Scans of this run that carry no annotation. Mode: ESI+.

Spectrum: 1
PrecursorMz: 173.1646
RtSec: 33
masses: [63.0267,94.0433,95.0586,103.0562,105.0337,107.0492,107.0756,109.0748,118.0702,122.9904,130.0627,131.0668,132.0784,143.0639,144.0797,145.0786,156.1329,157.0670,158.0723,159.0771,163.0562,164.1087]
heights: [35,40,63,44,41,36,46,37,37,35,35,68,48,35,100,49,37,56,69,61,52,39]

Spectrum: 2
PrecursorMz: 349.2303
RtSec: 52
masses: [136.0832,143.0550,145.0707,146.0625,155.0837,161.0542,164.1082,167.0817,170.1591,175.0022,176.1068,188.0657,190.0814,212.1274,217.0849,230.1449,241.0532,258.1353,265.1901,266.1925,295.1945,347.1215]
heights: [26,25,32,24,29,28,69,84,29,29,34,30,32,34,26,24,38,74,100,34,26,24]

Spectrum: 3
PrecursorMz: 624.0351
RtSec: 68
masses: [125.9898,269.9402,289.9449,329.9594,331.9513,351.9620,352.9457,353.9518,373.9639,393.9701,413.9776,415.9725,455.9877,457.9877,475.9932,477.9866,478.9779,540.0059,541.0068,558.0149,622.0292,624.0340]
heights: [1,1,2,1,3,2,1,2,1,4,2,2,3,2,3,6,1,16,2,5,100,2]

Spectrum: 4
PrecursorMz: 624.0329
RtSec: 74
masses: [245.9379,247.9352,288.9259,289.9410,291.9413,309.9529,331.9521,351.9580,352.9434,354.9395,393.9700,413.9744,415.9708,455.9875,475.9935,477.9865,478.9982,540.0034,541.0126,558.0141,622.0291,624.0302]
heights: [1,1,1,2,2,2,3,2,1,1,5,3,2,5,4,5,1,15,4,5,100,4]

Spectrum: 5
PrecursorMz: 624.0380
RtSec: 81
masses: [125.9921,269.9366,274.9334,287.9440,289.9383,290.9240,331.9517,333.9496,373.9617,393.9696,413.9777,415.9703,455.9870,457.9753,475.9909,477.9886,478.9894,540.0059,541.0042,558.0156,622.0291,624.0373]
heights: [1,2,1,2,1,1,4,2,2,4,3,3,5,2,5,6,1,17,2,5,100,3]

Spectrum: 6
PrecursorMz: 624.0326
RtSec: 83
masses: [125.9894,269.9358,289.9402,290.9244,310.9383,311.9478,331.9550,351.9577,373.9664,393.9686,413.9756,415.9733,455.9862,475.9911,477.9890,540.0057,541.0089,558.0176,559.0189,622.0295,622.1692,624.0288]
heights: [1,3,2,2,1,1,2,2,1,3,2,2,3,4,6,14,2,5,1,100,1,3]

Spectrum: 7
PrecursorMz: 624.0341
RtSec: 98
masses: [125.9900,269.9374,287.9463,289.9429,290.9223,331.9541,333.9483,351.9579,393.9688,395.9651,413.9745,415.9730,455.9854,457.9877,475.9946,477.9888,540.0073,541.0066,558.0157,622.0297,624.0369]
heights: [1,2,1,1,1,3,1,2,5,1,3,4,4,2,4,8,15,2,5,100,3]

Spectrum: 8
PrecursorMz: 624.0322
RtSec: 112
masses: [168.0010,269.9357,289.9416,311.9447,331.9508,333.9494,351.9612,371.9651,373.9677,393.9711,413.9758,415.9735,455.9846,457.9834,475.9901,477.9869,478.9835,540.0064,541.0054,558.0145,622.0281,624.0316]
heights: [1,2,2,1,3,1,1,2,1,5,4,4,5,1,3,8,2,15,3,7,100,5]

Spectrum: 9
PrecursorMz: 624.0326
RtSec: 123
masses: [125.9894,288.9284,289.9424,291.9383,331.9550,333.9473,351.9598,371.9695,393.9685,413.9760,415.9689,455.9836,457.9863,475.9930,477.9903,478.9797,540.0020,541.0097,558.0149,559.0228,622.0288,624.0315]
heights: [2,1,2,2,2,2,2,1,4,3,3,3,2,5,6,2,16,2,6,1,100,3]

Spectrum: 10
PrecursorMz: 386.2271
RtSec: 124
masses: [110.0683,127.0379,131.0426,136.0748,138.0512,147.0952,156.0755,164.1038,189.0517,211.0014,234.1572,237.0928,258.1403,266.1289,292.1145,293.1175,340.2252,341.2307,351.1297,359.0342,384.1991,386.2262]
heights: [17,21,19,16,20,17,23,17,24,19,15,16,15,16,19,17,29,16,21,16,19,100]

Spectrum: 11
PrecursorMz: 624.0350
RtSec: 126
masses: [287.9469,289.9389,291.9370,329.9591,331.9540,351.9590,352.9419,354.9365,373.9604,393.9696,413.9730,415.9737,455.9865,475.9927,476.9901,477.9872,540.0043,541.0076,558.0133,559.0197,622.0283,624.0353]
heights: [1,2,1,1,3,3,1,2,1,5,3,3,4,6,1,6,15,2,7,2,100,3]

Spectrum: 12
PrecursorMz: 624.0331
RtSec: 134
masses: [125.9895,329.9540,331.9537,333.9484,351.9617,353.9582,373.9652,393.9674,395.9673,413.9757,415.9734,455.9856,457.9812,475.9929,477.0045,477.9879,478.9903,540.0066,541.0095,558.0145,622.0295,624.0322]
heights: [1,2,3,1,2,2,2,4,1,3,3,3,2,4,1,7,1,15,1,4,100,3]

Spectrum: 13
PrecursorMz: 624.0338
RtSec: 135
masses: [204.9722,289.9431,290.9270,309.9514,311.9484,331.9529,332.9449,349.9624,351.9558,391.9659,393.9706,413.9817,415.9704,455.9852,475.9932,477.9897,478.9839,540.0049,541.0086,558.0134,622.0291,624.0305]
heights: [2,2,1,1,1,3,1,1,1,2,3,2,3,2,4,7,1,14,2,4,100,5]

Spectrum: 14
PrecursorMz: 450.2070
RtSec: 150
masses: [130.0857,151.0373,153.0661,159.0753,164.1034,174.0926,178.0515,195.0642,196.0676,205.0957,212.1260,223.1082,239.1358,260.1192,264.0935,294.1432,309.1808,317.1548,317.1796,360.1516,413.1669,450.2017]
heights: [12,14,16,15,16,13,13,100,16,12,18,14,12,18,12,13,15,13,13,18,12,14]

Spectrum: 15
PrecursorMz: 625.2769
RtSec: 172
masses: [268.9843,289.9372,329.9563,331.9515,351.9578,352.9518,373.1647,393.9691,413.9775,415.9689,440.1884,455.9882,475.9919,477.9853,484.2020,540.0073,541.0122,542.0185,558.0121,622.0277,623.0309,625.2754]
heights: [3,5,3,3,4,2,2,6,2,6,2,5,8,8,2,16,6,2,4,100,39,3]

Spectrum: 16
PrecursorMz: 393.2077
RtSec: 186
masses: [116.0691,121.0819,129.1026,136.0753,141.0970,147.0959,164.0840,183.1132,188.0736,190.1239,201.0744,201.1192,202.0863,216.0886,218.1155,246.1180,249.1112,250.1394,257.1544,268.1118,391.1779,393.2088]
heights: [20,14,31,16,13,12,13,18,13,13,12,15,22,23,14,15,25,14,13,13,12,100]

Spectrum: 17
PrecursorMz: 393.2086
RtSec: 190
masses: [116.0707,120.0787,133.0648,136.0385,136.0754,165.0548,166.0833,179.0829,181.0597,183.1440,185.1602,190.0882,193.0835,249.1199,270.1150,271.1362,278.1530,294.1235,303.1171,310.1483,349.1916,393.2079]
heights: [25,22,16,17,31,15,14,14,20,13,15,14,13,14,14,18,18,16,16,14,14,100]

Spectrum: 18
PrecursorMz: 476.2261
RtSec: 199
masses: [95.0566,102.0549,110.0699,129.1023,136.0751,145.0281,177.0548,183.1239,185.0929,187.1102,221.0802,222.0845,237.1295,240.0989,241.1315,265.1536,417.1508,457.1902,474.1871,474.2216,474.2655,476.2209]
heights: [4,3,4,3,5,5,12,5,6,3,100,13,3,4,3,3,4,3,5,3,4,4]

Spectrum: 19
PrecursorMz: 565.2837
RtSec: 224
masses: [130.0492,156.0096,163.0395,164.0671,180.1048,213.1203,225.1516,227.1142,240.0969,243.1062,264.1112,282.1323,285.0211,286.1384,289.1231,332.1223,345.1489,380.1278,389.0729,414.1884,434.1835,565.2859]
heights: [8,8,11,10,7,10,9,7,7,7,7,7,10,12,11,8,8,7,8,8,8,100]

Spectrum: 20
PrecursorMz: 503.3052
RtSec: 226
masses: [129.1029,133.0857,147.1120,164.0657,168.0679,175.0386,180.1014,197.1282,207.0627,215.1500,226.1195,230.1348,251.0912,252.0911,257.0906,259.0667,263.1675,328.1302,341.1215,413.2511,440.2056,501.1682]
heights: [14,11,6,7,11,6,14,7,6,9,7,7,100,10,13,6,6,6,6,6,7,8]

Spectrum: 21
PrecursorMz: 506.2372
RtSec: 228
masses: [120.0768,136.0753,144.0973,159.0884,175.0438,177.1005,180.0968,182.0800,198.1151,201.1249,207.0646,230.1360,242.1211,245.0855,251.0921,252.0923,264.1774,293.1766,300.1313,327.1188,337.1457,504.1808]
heights: [9,21,9,8,10,9,17,8,12,13,12,10,9,8,100,26,8,8,9,9,8,8]

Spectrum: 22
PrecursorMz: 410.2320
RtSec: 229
masses: [110.0674,120.0770,133.0635,134.0913,137.0580,163.0424,166.0829,167.0852,180.1012,181.1019,182.1161,215.1422,216.1200,223.1176,231.0988,278.1363,292.2017,351.1641,393.1404,393.1813,394.1665,408.1764]
heights: [29,47,82,30,30,35,45,36,100,37,31,53,31,33,38,32,33,29,29,31,29,29]

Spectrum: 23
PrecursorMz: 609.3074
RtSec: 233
masses: [122.0954,129.1022,180.0987,181.0639,184.1124,185.0927,187.1048,188.0767,227.0941,231.0532,292.0966,307.1422,323.1654,328.1682,333.1802,339.1663,344.1439,361.1771,383.1900,607.2020,607.2570,609.3113]
heights: [8,8,10,7,8,8,7,7,7,7,10,8,7,7,8,11,9,8,7,10,9,100]

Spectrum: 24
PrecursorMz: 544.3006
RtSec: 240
masses: [129.1003,132.1034,175.0693,177.0630,180.0995,185.1628,187.1016,195.0964,199.1063,199.1762,201.1212,205.0933,215.1355,216.1393,219.1497,227.1082,227.1718,272.0973,416.2166,436.2432,542.2003,542.2625]
heights: [38,48,32,32,49,38,40,34,36,100,38,32,57,45,44,52,34,37,34,34,40,38]

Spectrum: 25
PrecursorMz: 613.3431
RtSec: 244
masses: [129.1036,130.0679,144.0798,163.0420,166.0842,180.1023,186.0900,201.1160,221.1318,244.1178,245.1132,269.1089,292.0964,302.0720,315.2191,340.1317,342.1218,438.1696,477.1858,611.2203,611.2666,613.3414]
heights: [4,4,5,4,4,5,5,5,4,5,4,4,11,4,4,4,4,6,4,4,5,100]

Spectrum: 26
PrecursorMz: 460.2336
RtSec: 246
masses: [120.0819,137.0583,147.0430,156.0858,166.0905,180.1005,210.1156,213.0911,223.0708,233.0827,239.1798,242.1482,245.0853,246.0897,247.0950,282.1047,285.1804,344.1518,383.1479,401.1594,402.1623,460.2364]
heights: [15,41,14,11,18,16,12,12,11,21,11,11,16,12,11,13,12,13,24,100,30,16]

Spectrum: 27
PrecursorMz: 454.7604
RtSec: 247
masses: [98.0997,120.0813,124.0777,136.0724,145.0947,147.1171,148.1115,161.0601,166.0873,178.0840,187.0713,207.1175,235.1091,244.1008,260.1991,263.1040,276.1590,301.1428,311.1407,348.6715,452.2433,453.2220]
heights: [36,100,49,61,34,36,35,31,52,30,32,42,58,32,31,40,31,37,31,33,50,40]

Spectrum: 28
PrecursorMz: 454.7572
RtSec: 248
masses: [120.0800,129.1033,130.0645,147.1114,151.0936,161.0938,165.0784,166.0845,180.1012,188.1013,207.1123,210.1519,215.1037,225.1205,235.1061,272.0913,292.1289,297.1481,299.1416,336.1211,440.2029,453.2355]
heights: [84,96,56,73,67,60,57,67,93,60,100,63,76,55,72,57,56,98,64,69,64,58]

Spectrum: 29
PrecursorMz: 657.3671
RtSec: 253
masses: [124.0763,136.0761,173.1248,180.1001,181.0482,182.0803,185.1624,212.1036,215.1352,221.1520,267.1327,339.0873,340.1763,347.1561,355.1581,381.2283,405.1024,410.1276,481.1595,641.2745,655.3048,657.3646]
heights: [17,32,16,28,15,19,16,19,16,18,16,16,15,19,18,19,16,15,16,15,22,100]

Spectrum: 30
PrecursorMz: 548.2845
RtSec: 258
masses: [120.0798,123.0432,146.0614,166.0866,169.1349,180.1004,187.1055,202.0641,206.0506,218.1153,227.1377,238.1051,286.0757,286.1213,291.1216,293.1129,299.1253,303.1657,317.0879,321.1490,367.1895,545.2328]
heights: [56,33,33,39,38,100,43,32,33,32,32,33,33,32,36,39,37,32,34,31,37,36]

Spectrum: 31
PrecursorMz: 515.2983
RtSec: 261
masses: [110.0689,130.0840,139.0366,157.1323,169.0962,171.0813,174.0608,180.1009,185.1248,185.1640,213.1607,225.1318,226.1365,229.1143,258.1173,287.1513,301.1516,310.1140,319.1259,372.1479,390.2106,515.2970]
heights: [33,33,26,27,30,27,34,34,86,31,27,100,30,27,28,27,31,36,27,28,53,34]

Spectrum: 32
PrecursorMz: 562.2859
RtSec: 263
masses: [136.0730,156.0788,159.0931,168.1025,180.1033,218.0897,230.1131,246.1172,260.1236,265.1529,292.1255,302.1453,338.1337,380.1357,397.1120,405.2236,413.1433,437.1987,438.1979,517.2220,545.3069,562.2878]
heights: [25,28,40,26,78,29,29,23,25,24,23,24,23,26,25,24,22,100,25,24,24,46]

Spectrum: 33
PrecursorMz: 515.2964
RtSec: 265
masses: [120.0831,129.0992,137.0445,166.0868,177.0964,180.1027,181.0997,211.1185,213.1278,216.0976,222.1522,225.1362,259.1434,351.1744,355.1891,373.1871,389.1693,390.2128,391.2108,455.1058,513.2593,515.2922]
heights: [14,15,12,16,13,18,14,14,12,12,12,41,12,12,14,28,13,100,19,12,19,32]

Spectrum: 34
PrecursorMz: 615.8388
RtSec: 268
masses: [121.0842,129.1008,147.0665,159.0888,166.0889,180.0992,181.1051,226.1555,229.1545,256.1655,297.1098,318.1383,325.0738,381.2044,430.6737,439.2022,448.1060,450.2328,454.1911,493.2737,599.1819,613.3560]
heights: [28,36,26,42,39,36,33,36,100,26,24,24,32,24,26,24,25,28,25,24,27,26]

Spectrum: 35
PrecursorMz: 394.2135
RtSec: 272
masses: [96.0779,120.0793,121.0896,124.0754,125.0785,138.0904,152.0677,162.0910,166.0813,179.0914,180.1014,181.1040,182.1051,191.0712,212.1084,214.1115,271.1184,272.1269,273.1265,303.1677,304.1762,343.1472]
heights: [2,2,1,11,2,3,2,2,1,2,100,10,2,2,2,1,2,5,2,15,2,2]

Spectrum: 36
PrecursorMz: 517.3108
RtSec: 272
masses: [110.0709,120.0799,162.1000,163.0337,166.0886,180.1031,195.1208,207.1201,213.1339,225.1332,228.1014,297.1221,317.1508,357.1845,360.1476,386.1815,406.1697,414.2081,500.2121,514.2049,515.2885,517.3074]
heights: [29,7,13,7,10,22,8,8,16,100,10,8,11,9,7,12,8,7,11,9,8,34]

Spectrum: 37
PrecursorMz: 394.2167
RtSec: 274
masses: [120.0781,122.0615,124.0759,134.0951,146.0558,147.0783,150.0922,155.1187,160.0810,166.0829,180.1013,181.1038,182.1039,210.0878,212.0710,252.1363,261.1199,272.1273,273.1329,300.1904,303.1707,332.1545]
heights: [7,4,10,4,5,4,4,4,4,4,100,20,5,5,4,4,4,11,4,5,13,4]

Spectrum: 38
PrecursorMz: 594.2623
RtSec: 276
masses: [156.0782,159.0874,180.1007,181.1063,214.0618,217.1054,227.0438,246.1036,259.1138,274.0809,290.1351,292.0950,293.0993,294.0970,303.1350,303.1667,305.1866,333.1484,343.1627,344.1710,409.2285,471.2375]
heights: [8,7,62,11,8,6,6,6,7,8,14,100,18,7,7,6,10,6,42,11,6,6]

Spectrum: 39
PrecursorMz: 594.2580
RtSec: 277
masses: [120.0795,129.1001,137.0587,180.0997,181.1011,200.0486,258.1078,274.0867,290.1330,292.0950,293.0963,294.0979,301.1457,303.1659,305.1839,343.1649,344.1703,345.1743,451.2026,470.2289,471.2305,591.3137]
heights: [7,8,7,45,8,10,7,7,8,100,9,8,6,7,8,45,26,7,7,7,10,7]

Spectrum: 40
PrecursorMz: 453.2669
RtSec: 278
masses: [126.0899,129.1039,130.0866,146.0934,160.0801,180.1014,182.1176,192.1133,197.1228,199.1497,225.1223,227.1334,261.0714,268.0927,271.1485,330.1545,336.1924,337.1971,354.2000,355.2072,363.1284,434.1748]
heights: [17,34,18,17,18,100,23,21,26,16,44,17,19,22,23,17,74,22,20,17,23,18]

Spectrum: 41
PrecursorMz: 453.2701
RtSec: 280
masses: [129.1034,180.1015,182.1170,185.0956,194.1120,195.1466,209.1260,225.1212,271.1486,274.1459,287.1386,291.1703,308.1954,330.1503,336.1888,344.1406,354.2000,377.0963,428.1786,450.2379,451.1722,453.2667]
heights: [12,100,25,13,13,12,12,18,12,12,13,15,14,20,13,15,15,12,13,13,12,14]

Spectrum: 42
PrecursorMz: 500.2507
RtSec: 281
masses: [110.0749,155.1090,156.0756,164.0771,167.0708,180.0997,181.0770,181.1026,188.1039,206.1189,210.0603,210.0863,211.0862,212.1035,258.1172,267.1464,342.1328,360.1432,375.1626,376.1684,457.1799,498.2059]
heights: [14,13,12,20,12,31,13,11,11,12,15,55,16,41,15,13,13,13,100,17,12,12]

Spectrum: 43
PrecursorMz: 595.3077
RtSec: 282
masses: [154.0833,166.0905,168.1104,180.1015,185.0899,200.0510,214.0628,228.0800,258.1130,274.0862,290.1337,292.0950,293.0969,294.0938,343.1626,344.1702,452.2221,468.2519,470.2590,472.2367,593.2600,593.2755]
heights: [3,3,3,22,3,5,5,3,3,9,11,100,19,6,6,14,4,3,3,4,4,4]

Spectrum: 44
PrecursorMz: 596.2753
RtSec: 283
masses: [103.0566,120.0776,136.0750,156.0803,180.1017,228.0775,231.1140,258.1111,272.1239,274.0831,275.0945,290.1348,292.0955,293.0979,294.0959,303.1718,305.1842,343.1684,344.1711,345.1758,470.2624,596.2671]
heights: [3,4,3,3,16,4,4,3,3,6,3,13,100,13,9,3,4,4,9,3,4,3]

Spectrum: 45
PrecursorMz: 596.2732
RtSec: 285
masses: [147.0478,180.1010,181.1040,256.0702,258.1062,274.0846,290.0756,290.1340,291.1527,292.0944,292.1494,293.0975,294.0940,295.1331,343.1706,344.1699,345.1762,470.2669,472.2406,578.2992,580.2555,594.2935]
heights: [3,20,4,4,7,6,4,13,3,100,4,19,5,3,4,3,3,3,5,3,3,3]

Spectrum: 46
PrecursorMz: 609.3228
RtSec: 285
masses: [129.1041,130.0868,180.1000,198.1098,261.1257,263.1411,283.1079,285.1599,343.1633,344.1718,345.1777,418.1881,464.2195,466.2304,467.2369,468.2442,469.2514,470.2538,484.2402,607.2252,607.3115,609.3250]
heights: [11,15,31,9,14,11,12,12,100,93,20,10,9,14,12,14,9,10,9,12,20,21]

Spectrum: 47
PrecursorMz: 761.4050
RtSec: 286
masses: [120.0806,155.0815,173.0930,180.1024,181.1290,189.0828,201.1230,217.0821,219.1336,229.1160,257.1208,290.1661,331.1721,344.1479,373.1724,417.1786,427.1845,498.2281,516.2266,599.2465,659.3639,759.3264]
heights: [18,18,23,36,18,21,100,29,59,39,25,21,18,27,20,18,37,18,18,21,18,31]

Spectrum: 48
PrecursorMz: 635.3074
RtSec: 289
masses: [180.1020,201.1187,269.1263,284.1259,288.1772,303.1674,342.1561,343.1648,344.1678,345.1730,346.1770,465.2224,466.2350,467.2364,468.2495,508.1996,510.2231,511.2291,512.2401,513.2313,633.3365,635.3060]
heights: [3,1,2,2,1,2,2,100,23,5,1,2,7,6,2,2,7,5,2,2,6,16]

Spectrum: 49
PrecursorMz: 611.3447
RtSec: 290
masses: [133.0833,166.0822,175.0893,180.1015,217.1205,305.1915,307.0932,343.1629,344.1735,345.1784,466.2375,470.2644,471.2649,472.2661,484.2450,486.2564,487.2615,488.2531,591.3119,609.2540,609.3254,611.3452]
heights: [16,20,10,15,10,15,12,56,64,100,17,60,23,10,12,40,23,11,16,13,28,85]

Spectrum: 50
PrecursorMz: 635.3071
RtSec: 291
masses: [120.0814,163.0366,180.0998,181.1029,211.1481,343.1646,344.1683,345.1700,466.2314,467.2385,468.2442,510.2220,511.2266,512.2272,632.2534,633.3417,635.3083]
heights: [1,1,3,1,1,100,24,3,4,5,2,4,3,2,1,3,15]

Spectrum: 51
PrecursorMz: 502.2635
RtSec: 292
masses: [120.0828,152.1096,162.1184,164.0826,165.0888,168.0986,180.1021,210.0865,211.0880,212.0974,213.1234,237.1192,244.1237,267.1132,288.1472,292.1544,375.1575,377.1463,462.1905,483.1959,484.2757,502.2656]
heights: [4,5,4,13,4,5,12,100,10,5,4,5,4,4,5,4,5,5,4,4,4,12]

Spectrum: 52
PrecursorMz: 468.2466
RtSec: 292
masses: [110.0705,136.0853,152.0694,156.0780,166.0863,168.0989,179.0922,180.1024,182.0898,225.1415,271.1452,276.1398,285.1588,286.1634,343.1640,344.1726,345.1745,346.1759,347.1726,466.1839,466.2872,468.2464]
heights: [9,4,4,8,5,5,5,12,7,6,7,5,22,11,27,100,30,5,14,6,11,20]

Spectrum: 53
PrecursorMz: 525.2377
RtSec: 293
masses: [126.0921,130.0639,138.0891,157.0990,167.0936,180.1016,181.1031,190.1222,198.0016,235.1076,237.1157,241.0884,247.1037,249.0619,285.1056,303.1652,329.1326,402.2014,480.2980,508.1838,509.1575,523.2601]
heights: [6,6,9,8,6,100,13,6,5,6,5,7,6,5,6,11,6,7,5,7,5,6]

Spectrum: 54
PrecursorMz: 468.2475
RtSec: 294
masses: [110.0713,120.0792,122.0950,124.0778,134.0590,156.0752,180.1011,182.0920,211.1223,225.1409,263.0807,271.1409,272.1279,283.1435,285.1182,285.1599,286.1646,343.1637,344.1715,345.1728,466.2937,468.2495]
heights: [5,5,5,5,5,7,15,5,6,7,5,5,5,5,5,20,6,25,100,25,7,14]

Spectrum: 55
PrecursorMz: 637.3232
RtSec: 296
masses: [180.1016,271.1429,329.1474,343.1651,344.1732,345.1748,346.1781,468.2486,469.2575,470.2584,471.2651,510.2250,511.2249,512.2387,513.2402,514.2429,635.3054,637.3240]
heights: [2,3,2,52,100,25,4,2,15,5,2,2,1,14,4,1,3,29]

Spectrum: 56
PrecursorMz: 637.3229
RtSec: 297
masses: [180.0995,271.1421,285.1575,329.1507,343.1651,344.1722,345.1756,346.1787,396.2307,468.2512,469.2563,470.2595,510.2249,512.2368,513.2402,514.2430,635.3019,637.3229]
heights: [1,3,1,2,45,100,21,4,1,2,15,4,1,10,3,1,2,26]

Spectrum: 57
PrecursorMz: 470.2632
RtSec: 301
masses: [110.0701,120.0812,124.0767,126.0896,152.0729,156.0766,166.0854,167.0922,178.0883,180.1015,182.0919,213.1334,228.0960,285.1590,303.1717,343.1645,344.1702,345.1794,346.1856,468.2500,468.3052,470.2621]
heights: [9,4,6,9,4,15,21,4,5,13,7,4,4,13,4,9,31,100,22,4,5,40]

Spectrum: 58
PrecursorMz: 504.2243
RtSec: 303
masses: [120.0835,123.0465,124.0747,148.0757,156.0588,180.1017,181.1018,188.0616,202.0637,203.0662,204.0591,208.0968,209.1064,274.1099,275.1341,303.1693,307.1460,323.1099,375.1738,377.1964,473.2546,502.3104]
heights: [8,11,26,9,21,100,19,11,100,10,11,8,10,11,8,21,13,8,8,11,9,19]

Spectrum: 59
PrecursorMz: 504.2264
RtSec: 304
masses: [124.0760,134.0927,137.0220,150.0938,156.0593,165.0597,166.0861,168.1049,170.0788,180.1014,187.0852,198.1231,199.1019,202.0635,203.0659,213.0626,295.1262,301.1530,303.1708,340.1309,345.1579,357.1729]
heights: [9,9,12,6,24,7,7,11,7,76,7,7,7,100,17,7,6,6,23,6,7,7]

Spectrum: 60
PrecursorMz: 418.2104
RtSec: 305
masses: [107.0482,120.0799,124.0767,180.1005,181.1037,188.0687,201.0988,208.0984,213.1148,222.1081,235.1250,249.1369,273.1218,289.1581,291.1328,294.1357,295.1385,310.0936,371.1014,401.2264,416.3146,418.2054]
heights: [12,12,10,20,15,21,9,11,10,10,9,13,11,9,9,100,38,10,9,10,15,9]

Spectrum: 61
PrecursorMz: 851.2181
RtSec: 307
masses: [133.0649,143.1065,180.1021,245.0473,247.0593,259.0577,259.0950,287.0549,289.0705,303.1776,403.0815,407.0782,413.0861,449.0818,450.0879,466.2385,533.1100,534.1015,557.0959,575.1217,681.1621,699.1548]
heights: [34,19,55,24,41,55,30,100,34,18,22,39,29,45,21,18,74,18,18,47,33,18]

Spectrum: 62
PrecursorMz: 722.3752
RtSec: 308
masses: [128.0676,129.1001,144.0649,180.1011,182.0753,213.1227,229.0880,270.1262,315.1050,353.1383,403.1796,427.1602,443.2161,469.2008,472.2046,473.2124,474.2143,494.1686,597.2907,598.2896,720.3516,722.3711]
heights: [16,16,14,35,14,16,15,14,15,15,16,14,14,19,100,76,24,14,46,17,47,50]

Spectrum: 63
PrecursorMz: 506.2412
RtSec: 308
masses: [124.0735,129.1067,130.0850,156.0581,159.0901,170.0899,179.0904,180.1007,183.1158,202.0627,203.0678,204.0598,246.0662,303.1712,336.1727,340.1951,344.1719,345.1521,358.1237,363.1107,383.1744,416.1588]
heights: [7,5,7,18,7,6,5,75,6,100,15,6,6,6,5,6,5,6,5,6,7,5]

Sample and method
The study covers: Homo sapiens, Rattus norvegicus
Mass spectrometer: maXis
Preparation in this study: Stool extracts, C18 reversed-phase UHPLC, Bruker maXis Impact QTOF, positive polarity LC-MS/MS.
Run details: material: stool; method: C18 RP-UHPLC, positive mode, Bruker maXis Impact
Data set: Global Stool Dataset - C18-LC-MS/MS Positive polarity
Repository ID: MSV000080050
